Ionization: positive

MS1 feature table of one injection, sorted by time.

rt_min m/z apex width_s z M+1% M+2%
12.49 149.028 2.0e1 6 1 10 -
12.49 256.928 7.1e0 4 - - -
12.49 103.960 5.1e0 4 - - -
12.50 236.937 4.8e0 4 - - -
12.51 158.007 1.2e1 8 - - -
12.51 114.973 7.1e0 4 - - -
12.52 186.971 3.4e1 5 - - -
12.52 101.073 1.2e1 4 - - -
12.52 110.521 4.1e0 4 - - -
12.53 130.967 1.1e1 4 - - -
12.53 112.959 7.1e0 2 - - -
12.53 102.511 6.1e0 7 - - -
12.54 243.891 2.2e1 5 - - -
12.54 102.010 5.1e0 5 - - -
12.54 112.325 2.0e0 5 - - -
12.55 149.026 2.6e1 8 - - -
12.55 245.887 9.1e0 6 - - -
12.56 140.963 2.1e1 6 - - -
12.56 556.465 5.7e0 3 - - -
12.56 114.980 4.1e0 3 - - -
12.57 100.012 1.3e1 5 - - -
12.57 125.968 6.1e0 4 - - -
12.57 124.965 5.3e0 6 - - -
12.57 127.972 5.1e0 7 - - -
12.57 100.965 4.1e0 3 - - -
12.57 287.940 2.0e0 4 - - -
12.58 178.994 8.1e0 4 - - -
12.59 561.401 6.3e0 5 - - -
12.59 102.126 5.3e0 6 - - -
12.59 370.353 2.0e0 6 - - -
12.61 522.359 1.8e1 7 - - -
12.61 112.966 9.1e0 4 - - -
12.61 480.297 3.0e0 5 - - -
12.62 113.018 2.0e1 10 - - -
12.63 165.988 1.7e1 5 - - -
12.63 282.916 6.1e0 4 - - -
12.63 308.915 2.0e0 3 - - -
12.64 100.014 1.5e1 7 - - -
12.64 474.361 5.1e0 5 - - -
12.64 146.983 4.9e0 5 - - -
12.65 114.019 9.1e0 3 - - -
12.65 114.967 7.1e0 3 - - -
12.65 363.328 6.1e0 4 - - -
12.65 124.962 5.1e0 4 - - -
12.65 116.979 2.0e0 2 - - -
12.66 143.963 3.2e1 11 - - -
12.66 188.995 6.1e0 4 - - -
12.67 112.517 2.5e1 6 - - -
12.67 154.968 1.4e1 4 - - -
12.68 149.951 6.2e0 4 - - -
12.68 108.965 3.0e0 4 - - -
12.68 112.220 2.0e0 4 - - -
12.68 113.971 3.1e1 9 - - -
12.68 110.522 6.1e0 5 - - -
12.69 113.020 2.4e1 5 - - -
12.69 140.960 1.5e1 7 - - -
12.69 491.272 6.7e0 4 - - -
12.70 138.977 1.0e1 10 - - -
12.70 159.976 9.1e0 4 - - -
12.70 381.070 4.1e0 4 - - -
12.70 111.742 4.1e0 3 - - -
12.71 142.995 2.1e1 5 - - -
12.72 111.776 3.0e0 3 - - -
12.72 435.278 2.0e0 6 - - -
12.73 241.888 3.6e1 6 - - -
12.73 101.509 9.5e0 7 - - -
12.73 337.281 3.6e1 8 - - -
12.73 150.001 5.1e0 5 - - -
12.75 243.889 2.5e1 13 - - -
12.75 108.521 3.0e0 6 - - -
12.76 429.321 1.9e1 5 - - -
12.76 509.278 7.1e0 7 - - -
12.76 667.115 2.0e0 6 - - -
12.77 182.974 3.2e1 6 - - -
12.77 111.742 4.1e0 5 - - -
12.78 113.968 3.4e1 20 - - -
12.78 115.968 2.8e1 25 - - -
12.78 103.957 4.1e0 5 - - -
12.79 143.958 3.7e1 4 - - -
12.79 101.072 1.3e1 5 - - -
12.79 163.993 1.0e1 3 - - -
12.79 101.011 6.9e0 4 - - -
12.79 215.894 6.1e0 5 - - -
12.79 195.996 7.1e0 4 - - -
12.79 110.527 6.1e0 5 - - -
12.79 127.962 2.0e0 3 - - -
12.80 130.968 1.2e1 5 - - -
12.80 363.818 4.1e0 4 - - -
12.81 112.521 2.7e1 9 - - -
12.81 159.970 1.0e1 3 - - -
12.82 385.305 1.3e1 7 - - -
12.82 483.139 3.0e0 3 - - -
12.83 111.984 1.3e1 5 - - -
12.83 130.011 4.1e0 4 - - -
12.83 341.382 3.0e0 5 - - -
12.84 158.966 3.5e1 3 - - -
12.84 114.016 7.7e0 12 - - -
12.85 101.013 1.0e1 5 - - -
12.85 102.509 5.1e0 5 - - -
12.85 604.611 2.0e0 4 - - -
12.85 103.511 2.0e0 4 - - -
12.86 117.967 1.1e1 4 - - -
12.86 144.986 1.1e1 5 - - -
12.87 178.999 9.1e0 4 - - -
12.87 101.508 8.1e0 6 - - -
12.87 272.908 6.1e0 2 - - -
12.87 213.903 5.1e0 6 - - -
12.88 140.998 3.3e1 10 - - -
12.89 113.018 2.7e1 7 - - -
12.89 429.336 1.9e1 7 - - -
12.89 145.962 1.7e1 4 - - -
12.89 242.892 9.1e0 4 - - -
12.89 114.975 5.1e0 4 - - -
12.89 108.975 4.1e0 4 - - -
12.90 142.995 1.4e1 10 - - -
12.90 156.996 1.1e1 3 - - -
12.90 116.970 3.0e0 6 - - -
12.90 454.391 2.0e0 5 - - -
12.91 128.953 1.1e1 4 - - -
12.91 139.035 3.0e0 6 - - -
12.92 100.017 1.6e1 6 - - -
12.92 110.520 4.1e0 4 - - -
12.92 205.087 3.0e0 4 - - -
12.92 109.024 2.0e0 4 - - -
12.93 141.989 2.3e1 5 - - -
12.93 128.960 1.5e1 4 - - -
12.93 639.162 4.4e0 3 - - -
12.93 482.412 4.1e0 3 - - -
12.93 176.981 3.0e0 4 - - -
12.94 137.966 1.1e1 4 - - -
12.94 149.036 8.1e0 4 - - -
12.94 422.408 3.0e0 4 - - -
12.95 144.991 1.2e1 5 - - -
12.95 223.995 2.2e1 19 - - -
12.95 385.294 1.7e1 4 - - -
12.95 101.967 5.1e0 6 - - -
12.96 112.968 8.1e0 5 - - -
12.97 115.969 2.9e1 3 - - -
12.97 145.961 1.5e1 13 - - -
12.97 102.087 6.1e0 4 - - -
12.98 100.958 9.1e0 5 - - -
12.98 236.948 3.0e0 5 - - -
12.99 101.513 7.1e0 5 - - -
12.99 364.346 5.3e0 4 - - -
13.00 165.991 2.3e1 6 - - -
13.00 140.959 1.2e1 5 - - -
13.00 171.988 4.1e0 5 - - -
13.01 137.973 1.3e1 6 - - -
13.01 354.942 1.0e1 3 - - -
13.01 196.000 9.0e0 5 - - -
13.01 491.280 5.7e0 5 - - -
13.01 102.505 3.0e0 6 - - -
13.02 182.969 3.3e1 4 - - -
13.02 124.965 6.1e0 5 - - -
13.02 174.969 3.0e0 6 - - -
13.03 110.525 9.1e0 9 - - -
13.03 110.958 5.1e0 5 - - -
13.03 109.517 3.5e0 4 - - -
13.03 639.174 3.0e0 6 - - -
13.04 141.001 2.6e1 3 - - -
13.05 114.968 5.1e0 4 - - -
13.05 128.037 4.1e0 4 - - -
13.05 271.887 3.0e0 5 - - -
13.05 498.456 2.0e0 3 - - -
13.06 113.517 5.1e0 5 - - -
13.06 142.994 1.7e1 4 - - -
13.07 100.013 1.7e1 10 - - -
13.07 110.520 5.1e0 5 - - -
13.07 113.191 3.0e0 4 - - -
13.07 246.890 3.0e0 5 - - -
13.07 146.995 2.1e0 5 - - -
13.08 113.964 2.6e1 6 - - -
13.08 338.292 8.1e0 4 - - -
13.08 229.140 2.0e0 4 - - -
13.08 458.774 2.0e0 3 - - -
13.09 243.894 3.3e1 8 - - -
13.09 114.021 8.1e0 5 - - -
13.09 435.256 4.1e0 4 - - -
13.10 101.077 1.1e1 6 - - -
13.10 137.971 1.1e1 5 - - -
13.10 363.314 4.1e0 3 - - -
13.11 108.020 4.1e0 3 - - -
13.12 115.968 2.6e1 15 - - -
13.12 140.468 3.0e0 4 - - -
13.12 509.432 2.0e0 4 - - -
13.13 101.510 1.6e1 5 - - -
13.13 130.963 4.6e0 6 - - -
13.13 486.381 2.0e0 5 - - -
13.14 130.968 1.1e1 5 - - -
13.14 178.999 8.1e0 4 - - -
13.14 113.523 5.2e0 4 - - -
13.15 313.907 1.0e1 4 - - -
13.17 247.893 5.1e0 6 - - -
13.18 223.990 2.5e1 3 - - -
13.18 117.967 1.1e1 6 - - -
13.18 144.986 7.3e0 5 - - -
13.19 101.075 1.2e1 4 - - -
13.20 110.519 6.1e0 6 - - -
13.20 112.586 2.0e0 4 - - -
13.21 128.955 1.7e1 3 - - -
